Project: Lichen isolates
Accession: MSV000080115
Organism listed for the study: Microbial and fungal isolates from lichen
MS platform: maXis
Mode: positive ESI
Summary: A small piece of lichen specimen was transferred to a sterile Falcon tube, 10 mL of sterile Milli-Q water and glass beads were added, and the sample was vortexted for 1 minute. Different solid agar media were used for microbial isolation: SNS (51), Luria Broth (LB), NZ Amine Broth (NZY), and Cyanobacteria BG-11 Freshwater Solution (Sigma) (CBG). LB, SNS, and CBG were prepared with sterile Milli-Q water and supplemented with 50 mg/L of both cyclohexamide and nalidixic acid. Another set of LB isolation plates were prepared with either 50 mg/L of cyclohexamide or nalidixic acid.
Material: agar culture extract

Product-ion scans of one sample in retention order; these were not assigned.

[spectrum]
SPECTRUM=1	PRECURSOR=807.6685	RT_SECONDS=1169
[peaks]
	{146.1176, 999}
	{217.1046, 554}
	{269.1282, 544}
	{754.6135, 544}
	{266.1783, 494}
	{365.2256, 485}
	{181.9535, 465}
	{186.1302, 465}
	{282.8950, 455}
	{540.3058, 435}
	{564.4542, 425}
	{137.1309, 415}
	{494.2298, 415}
	{539.7925, 415}
	{264.9621, 405}
	{563.5137, 396}
	{652.4722, 396}
	{265.1468, 386}
	{497.7712, 386}
	{563.4759, 386}
	{575.3149, 386}
	{173.0819, 376}
	{377.3200, 376}
	{147.1181, 356}
	{267.1143, 356}
	{373.1334, 356}
	{805.4944, 356}
	{805.5707, 356}

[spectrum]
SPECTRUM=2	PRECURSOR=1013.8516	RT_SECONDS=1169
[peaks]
	{469.3316, 999}
	{563.4714, 532}
	{470.2959, 500}
	{470.3291, 467}
	{472.3580, 459}
	{262.1898, 427}
	{900.0684, 419}
	{435.2782, 411}
	{376.1998, 403}
	{146.1108, 379}
	{1009.7920, 379}
	{1011.8793, 379}
	{466.9811, 371}
	{733.5287, 371}
	{577.4028, 363}
	{969.7938, 363}
	{441.3283, 354}
	{473.2337, 354}
	{475.9391, 354}
	{487.3298, 346}
	{351.1767, 338}
	{325.8245, 330}
	{350.1890, 330}
	{470.3656, 330}
	{111.1182, 322}
	{381.0055, 322}
	{425.5058, 322}
	{470.2209, 322}

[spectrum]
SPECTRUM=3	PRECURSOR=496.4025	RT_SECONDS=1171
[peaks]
	{494.4347, 999}
	{188.1154, 971}
	{494.5247, 777}
	{384.2337, 722}
	{455.3047, 708}
	{441.3024, 666}
	{451.1460, 666}
	{304.7385, 652}
	{210.1186, 639}
	{207.1062, 625}
	{227.1629, 625}
	{121.0944, 569}
	{161.1315, 569}
	{485.3386, 569}
	{254.1389, 555}
	{322.2107, 555}
	{492.4673, 555}
	{162.1334, 541}
	{457.3814, 541}
	{477.4395, 541}
	{217.1028, 500}
	{485.8341, 486}
	{453.7935, 402}
	{493.3157, 347}

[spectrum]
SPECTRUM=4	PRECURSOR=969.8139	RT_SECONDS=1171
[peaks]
	{441.3068, 999}
	{319.2275, 979}
	{966.8635, 960}
	{321.1719, 920}
	{533.4318, 920}
	{966.7931, 920}
	{321.9535, 901}
	{834.4689, 842}
	{563.4763, 823}
	{505.3496, 803}
	{294.0670, 783}
	{421.2318, 783}
	{431.8733, 783}
	{415.2852, 764}
	{529.3945, 764}
	{554.3075, 764}
	{889.5870, 764}
	{947.5823, 764}
	{958.5001, 764}
	{372.3314, 744}
	{529.4403, 744}
	{867.7186, 744}
	{175.1306, 725}
	{966.6196, 725}
	{291.1054, 705}
	{966.7385, 705}
	{882.8152, 685}
	{563.4379, 548}

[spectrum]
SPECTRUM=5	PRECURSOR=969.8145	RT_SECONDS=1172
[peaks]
	{343.1203, 999}
	{521.4073, 947}
	{427.2792, 930}
	{514.2337, 810}
	{261.1960, 775}
	{952.1343, 775}
	{865.8210, 724}
	{966.6514, 724}
	{901.7322, 706}
	{487.4194, 689}
	{425.2077, 672}
	{712.9525, 672}
	{261.1393, 655}
	{375.3755, 638}
	{427.1469, 638}
	{434.3837, 638}
	{430.9560, 620}
	{533.3542, 620}
	{349.2598, 603}
	{407.4267, 603}
	{555.8177, 603}
	{589.4224, 603}
	{919.0864, 603}
	{563.4692, 569}
	{967.8615, 517}

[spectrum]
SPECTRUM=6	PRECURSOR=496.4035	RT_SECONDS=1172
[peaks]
	{494.4360, 999}
	{254.1582, 889}
	{329.7639, 889}
	{394.8670, 874}
	{359.7592, 843}
	{315.0704, 811}
	{188.0419, 796}
	{368.1614, 718}
	{137.0592, 686}
	{494.5309, 686}
	{149.1339, 655}
	{146.1113, 640}
	{456.3206, 640}
	{455.1301, 624}
	{494.3112, 624}
	{455.3203, 608}
	{494.3864, 608}
	{362.3572, 577}
	{486.8396, 577}
	{475.3896, 562}
	{133.1016, 546}
	{463.4329, 546}

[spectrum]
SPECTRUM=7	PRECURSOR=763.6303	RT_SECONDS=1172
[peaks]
	{761.5697, 999}
	{761.6522, 962}
	{95.0835, 908}
	{324.2289, 872}
	{223.0842, 853}
	{209.2255, 835}
	{407.3343, 835}
	{563.4664, 835}
	{227.1062, 817}
	{225.1071, 799}
	{475.4069, 799}
	{523.4801, 799}
	{185.7944, 781}
	{271.2064, 781}
	{547.4089, 781}
	{197.1334, 763}
	{299.2502, 763}
	{405.1962, 727}
	{702.7017, 727}
	{752.5182, 708}
	{374.1965, 690}
	{683.5670, 690}
	{559.5730, 672}
	{761.7355, 654}
	{306.1579, 636}
	{545.0599, 636}
	{622.5129, 636}
	{759.6096, 636}

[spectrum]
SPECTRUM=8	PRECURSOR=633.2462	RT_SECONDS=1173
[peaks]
	{563.4653, 999}
	{631.4420, 832}
	{565.4697, 353}
	{564.4631, 312}
	{393.2156, 208}
	{536.7885, 208}
	{570.5104, 208}
	{407.2941, 201}
	{541.0482, 178}
	{179.0957, 175}
	{630.4131, 175}
	{448.1248, 171}
	{297.0954, 167}
	{356.0708, 163}
	{223.0782, 160}
	{250.1761, 156}
	{551.5516, 156}
	{217.1113, 152}
	{426.7316, 152}
	{499.4039, 152}
	{572.1230, 152}
	{579.4439, 149}
	{599.3253, 149}
	{609.0553, 149}
	{633.2448, 149}
	{357.7086, 145}
	{615.6003, 145}
	{372.0906, 141}

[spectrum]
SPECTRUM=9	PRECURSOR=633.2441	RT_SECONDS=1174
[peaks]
	{631.4417, 999}
	{563.4589, 436}
	{564.4628, 292}
	{373.0932, 241}
	{548.3340, 183}
	{565.4613, 180}
	{215.1502, 171}
	{299.0702, 171}
	{631.5341, 168}
	{429.0809, 143}
	{573.4310, 140}
	{217.0988, 137}
	{532.7137, 137}
	{540.4772, 137}
	{631.5689, 137}
	{375.0813, 134}
	{553.6129, 134}
	{623.1367, 131}
	{623.6236, 131}
	{366.2076, 128}
	{54.9363, 125}
	{555.4219, 125}
	{587.4459, 125}
	{488.8160, 122}
	{522.8835, 122}
	{301.8541, 119}
	{354.3353, 119}
	{357.0829, 119}

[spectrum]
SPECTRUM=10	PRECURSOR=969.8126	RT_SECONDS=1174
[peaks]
	{159.0662, 999}
	{427.2774, 908}
	{431.3761, 832}
	{93.0679, 681}
	{357.2333, 666}
	{563.4590, 666}
	{949.8542, 621}
	{965.5718, 605}
	{237.1658, 575}
	{514.2907, 575}
	{698.8008, 575}
	{919.1015, 575}
	{966.7548, 575}
	{967.5518, 575}
	{967.8776, 575}
	{205.1570, 560}
	{697.8173, 560}
	{966.8847, 560}
	{433.3376, 545}
	{553.4022, 545}
	{868.5492, 545}
	{967.4403, 545}
	{965.7817, 439}

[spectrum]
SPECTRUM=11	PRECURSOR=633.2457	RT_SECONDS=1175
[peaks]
	{631.4385, 999}
	{563.4671, 764}
	{564.4749, 335}
	{565.4698, 279}
	{559.4577, 209}
	{224.0682, 201}
	{268.9975, 197}
	{539.7089, 197}
	{206.1385, 194}
	{503.4215, 175}
	{113.1010, 168}
	{267.0035, 168}
	{372.1036, 164}
	{631.5651, 164}
	{571.7684, 160}
	{161.1309, 156}
	{371.0908, 156}
	{511.2618, 156}
	{151.1426, 145}
	{516.9520, 142}
	{251.1866, 138}
	{630.4707, 127}

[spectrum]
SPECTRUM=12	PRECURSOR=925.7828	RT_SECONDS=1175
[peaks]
	{922.0092, 999}
	{261.1303, 763}
	{923.0098, 438}
	{389.2460, 331}
	{199.9762, 320}
	{563.4733, 314}
	{923.7818, 314}
	{356.9697, 252}
	{389.3010, 252}
	{920.9962, 252}
	{835.2367, 247}
	{883.5516, 247}
	{375.2930, 241}
	{522.5828, 236}
	{262.1510, 230}
	{385.2435, 230}
	{469.2706, 230}
	{788.6603, 230}
	{297.2692, 224}
	{266.1684, 219}
	{327.2808, 219}
	{768.8060, 219}
	{690.3190, 213}
	{173.0844, 208}
	{387.2383, 208}
	{923.7343, 208}
	{895.0534, 202}
	{432.3021, 196}
